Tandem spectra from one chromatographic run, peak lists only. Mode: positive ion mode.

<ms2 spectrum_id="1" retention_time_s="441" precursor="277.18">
<ions>
<peak moz="277.180" height="1.00"/>
<peak moz="221.118" height="0.58"/>
<peak moz="149.060" height="0.09"/>
<peak moz="165.055" height="0.07"/>
<peak moz="155.107" height="0.03"/>
<peak moz="259.169" height="0.03"/>
<peak moz="109.101" height="0.03"/>
<peak moz="193.123" height="0.03"/>
</ions>
</ms2>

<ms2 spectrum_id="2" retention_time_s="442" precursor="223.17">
<ions>
<peak moz="205.144" height="1.00"/>
<peak moz="177.062" height="0.46"/>
<peak moz="165.185" height="0.23"/>
<peak moz="167.081" height="0.14"/>
<peak moz="187.158" height="0.12"/>
<peak moz="147.116" height="0.11"/>
<peak moz="139.109" height="0.10"/>
<peak moz="191.172" height="0.10"/>
<peak moz="163.136" height="0.09"/>
<peak moz="153.161" height="0.09"/>
<peak moz="149.197" height="0.09"/>
<peak moz="123.119" height="0.07"/>
<peak moz="179.141" height="0.07"/>
<peak moz="195.174" height="0.05"/>
<peak moz="125.111" height="0.05"/>
<peak moz="137.171" height="0.05"/>
<peak moz="121.141" height="0.04"/>
<peak moz="151.150" height="0.04"/>
<peak moz="181.102" height="0.04"/>
</ions>
</ms2>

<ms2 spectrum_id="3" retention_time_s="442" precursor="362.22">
<ions>
<peak moz="247.167" height="1.00"/>
<peak moz="292.201" height="0.56"/>
<peak moz="344.234" height="0.48"/>
<peak moz="291.193" height="0.33"/>
<peak moz="99.044" height="0.30"/>
<peak moz="248.170" height="0.25"/>
<peak moz="97.065" height="0.25"/>
<peak moz="306.182" height="0.24"/>
<peak moz="279.049" height="0.17"/>
<peak moz="113.060" height="0.17"/>
<peak moz="278.064" height="0.16"/>
<peak moz="316.084" height="0.15"/>
<peak moz="109.101" height="0.14"/>
<peak moz="315.229" height="0.14"/>
<peak moz="290.104" height="0.13"/>
<peak moz="101.060" height="0.13"/>
<peak moz="115.075" height="0.13"/>
<peak moz="288.169" height="0.11"/>
<peak moz="279.172" height="0.10"/>
</ions>
</ms2>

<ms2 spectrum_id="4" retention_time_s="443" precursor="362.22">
<ions>
<peak moz="345.211" height="1.00"/>
<peak moz="344.283" height="0.58"/>
<peak moz="99.056" height="0.21"/>
<peak moz="113.115" height="0.17"/>
<peak moz="292.282" height="0.13"/>
<peak moz="306.182" height="0.13"/>
<peak moz="97.064" height="0.13"/>
<peak moz="123.066" height="0.11"/>
<peak moz="111.062" height="0.11"/>
<peak moz="302.028" height="0.11"/>
<peak moz="316.148" height="0.10"/>
<peak moz="247.191" height="0.09"/>
<peak moz="289.266" height="0.08"/>
<peak moz="291.229" height="0.07"/>
<peak moz="248.218" height="0.07"/>
<peak moz="157.049" height="0.07"/>
<peak moz="137.180" height="0.06"/>
<peak moz="115.152" height="0.06"/>
<peak moz="320.312" height="0.06"/>
<peak moz="343.391" height="0.05"/>
<peak moz="232.151" height="0.05"/>
<peak moz="141.073" height="0.05"/>
<peak moz="101.023" height="0.05"/>
<peak moz="326.358" height="0.04"/>
<peak moz="304.254" height="0.04"/>
<peak moz="347.251" height="0.04"/>
<peak moz="271.123" height="0.04"/>
<peak moz="215.100" height="0.04"/>
<peak moz="279.189" height="0.04"/>
</ions>
</ms2>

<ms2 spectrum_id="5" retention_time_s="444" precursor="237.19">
<ions>
<peak moz="209.081" height="1.00"/>
<peak moz="193.086" height="0.23"/>
<peak moz="219.175" height="0.21"/>
<peak moz="181.050" height="0.15"/>
<peak moz="177.164" height="0.10"/>
<peak moz="179.144" height="0.09"/>
<peak moz="219.139" height="0.08"/>
<peak moz="149.060" height="0.07"/>
<peak moz="119.049" height="0.07"/>
<peak moz="137.060" height="0.06"/>
<peak moz="151.112" height="0.06"/>
<peak moz="177.128" height="0.05"/>
<peak moz="219.102" height="0.05"/>
<peak moz="109.101" height="0.05"/>
<peak moz="161.133" height="0.04"/>
<peak moz="175.148" height="0.04"/>
<peak moz="201.164" height="0.04"/>
<peak moz="121.101" height="0.04"/>
</ions>
</ms2>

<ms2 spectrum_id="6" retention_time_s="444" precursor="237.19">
<ions>
<peak moz="219.139" height="1.00"/>
<peak moz="177.130" height="0.13"/>
<peak moz="179.153" height="0.11"/>
<peak moz="209.149" height="0.11"/>
<peak moz="121.062" height="0.10"/>
<peak moz="193.162" height="0.10"/>
<peak moz="181.106" height="0.09"/>
<peak moz="109.054" height="0.09"/>
<peak moz="191.129" height="0.08"/>
<peak moz="201.186" height="0.06"/>
<peak moz="149.083" height="0.06"/>
<peak moz="113.137" height="0.06"/>
<peak moz="167.143" height="0.05"/>
<peak moz="163.093" height="0.05"/>
</ions>
</ms2>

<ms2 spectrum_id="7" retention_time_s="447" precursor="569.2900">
<ions>
<peak moz="325.159" height="1.00"/>
<peak moz="285.100" height="0.94"/>
<peak moz="135.069" height="0.57"/>
<peak moz="327.152" height="0.41"/>
<peak moz="265.089" height="0.25"/>
<peak moz="551.353" height="0.14"/>
<peak moz="552.297" height="0.13"/>
<peak moz="173.101" height="0.13"/>
<peak moz="283.082" height="0.12"/>
<peak moz="457.243" height="0.09"/>
<peak moz="159.092" height="0.05"/>
<peak moz="191.105" height="0.04"/>
</ions>
</ms2>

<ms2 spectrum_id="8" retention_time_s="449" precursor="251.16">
<ions>
<peak moz="233.179" height="1.00"/>
<peak moz="123.117" height="0.24"/>
<peak moz="215.233" height="0.12"/>
<peak moz="195.128" height="0.12"/>
<peak moz="191.150" height="0.11"/>
<peak moz="149.081" height="0.11"/>
<peak moz="205.169" height="0.11"/>
<peak moz="193.160" height="0.07"/>
<peak moz="167.056" height="0.07"/>
<peak moz="209.130" height="0.07"/>
<peak moz="175.091" height="0.07"/>
<peak moz="181.112" height="0.07"/>
<peak moz="177.156" height="0.06"/>
<peak moz="163.149" height="0.04"/>
<peak moz="109.070" height="0.04"/>
</ions>
</ms2>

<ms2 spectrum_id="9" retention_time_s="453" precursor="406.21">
<ions>
<peak moz="322.213" height="1.00"/>
<peak moz="304.166" height="0.97"/>
<peak moz="322.178" height="0.72"/>
<peak moz="388.258" height="0.50"/>
<peak moz="306.182" height="0.30"/>
<peak moz="225.091" height="0.22"/>
<peak moz="277.155" height="0.13"/>
<peak moz="238.158" height="0.07"/>
<peak moz="220.109" height="0.07"/>
<peak moz="308.200" height="0.06"/>
<peak moz="335.258" height="0.06"/>
<peak moz="305.152" height="0.06"/>
<peak moz="310.794" height="0.05"/>
<peak moz="378.241" height="0.04"/>
</ions>
</ms2>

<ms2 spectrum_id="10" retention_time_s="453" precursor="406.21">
<ions>
<peak moz="388.259" height="1.00"/>
<peak moz="304.113" height="0.90"/>
<peak moz="389.174" height="0.84"/>
<peak moz="322.268" height="0.27"/>
<peak moz="306.180" height="0.17"/>
<peak moz="305.145" height="0.11"/>
<peak moz="227.040" height="0.08"/>
<peak moz="387.278" height="0.08"/>
<peak moz="348.400" height="0.06"/>
<peak moz="371.225" height="0.05"/>
<peak moz="361.211" height="0.04"/>
<peak moz="308.251" height="0.04"/>
</ions>
</ms2>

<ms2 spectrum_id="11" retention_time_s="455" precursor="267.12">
<ions>
<peak moz="211.091" height="1.00"/>
<peak moz="249.182" height="0.54"/>
<peak moz="155.045" height="0.23"/>
<peak moz="121.095" height="0.22"/>
<peak moz="231.230" height="0.21"/>
<peak moz="209.227" height="0.09"/>
<peak moz="99.025" height="0.08"/>
<peak moz="147.077" height="0.08"/>
<peak moz="105.107" height="0.08"/>
<peak moz="119.046" height="0.06"/>
<peak moz="129.047" height="0.06"/>
<peak moz="123.102" height="0.06"/>
<peak moz="169.166" height="0.05"/>
<peak moz="191.233" height="0.04"/>
<peak moz="165.159" height="0.04"/>
<peak moz="221.148" height="0.04"/>
</ions>
</ms2>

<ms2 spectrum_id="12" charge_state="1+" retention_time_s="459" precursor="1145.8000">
<ions>
<peak moz="1128.668" height="1.00"/>
<peak moz="896.429" height="0.76"/>
<peak moz="1095.932" height="0.74"/>
<peak moz="1101.814" height="0.69"/>
<peak moz="1005.680" height="0.46"/>
<peak moz="957.599" height="0.43"/>
<peak moz="837.619" height="0.35"/>
<peak moz="540.512" height="0.33"/>
<peak moz="873.736" height="0.32"/>
<peak moz="618.350" height="0.31"/>
<peak moz="1081.649" height="0.29"/>
<peak moz="1109.457" height="0.25"/>
<peak moz="765.419" height="0.24"/>
<peak moz="857.350" height="0.22"/>
<peak moz="968.245" height="0.21"/>
<peak moz="1113.205" height="0.17"/>
<peak moz="969.566" height="0.17"/>
<peak moz="1056.787" height="0.13"/>
<peak moz="812.353" height="0.10"/>
</ions>
</ms2>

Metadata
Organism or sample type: Homo sapiens
Instrument: LTQ Orbitrap Velos
This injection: extract: MPLEx chloroform phase (lipids); material: primary human microvascular endothelial cells; method: lipidomics, positive mode, HSS T3 column, LTQ Orbitrap Velos; time: 36 h; treatment: mock infection
Data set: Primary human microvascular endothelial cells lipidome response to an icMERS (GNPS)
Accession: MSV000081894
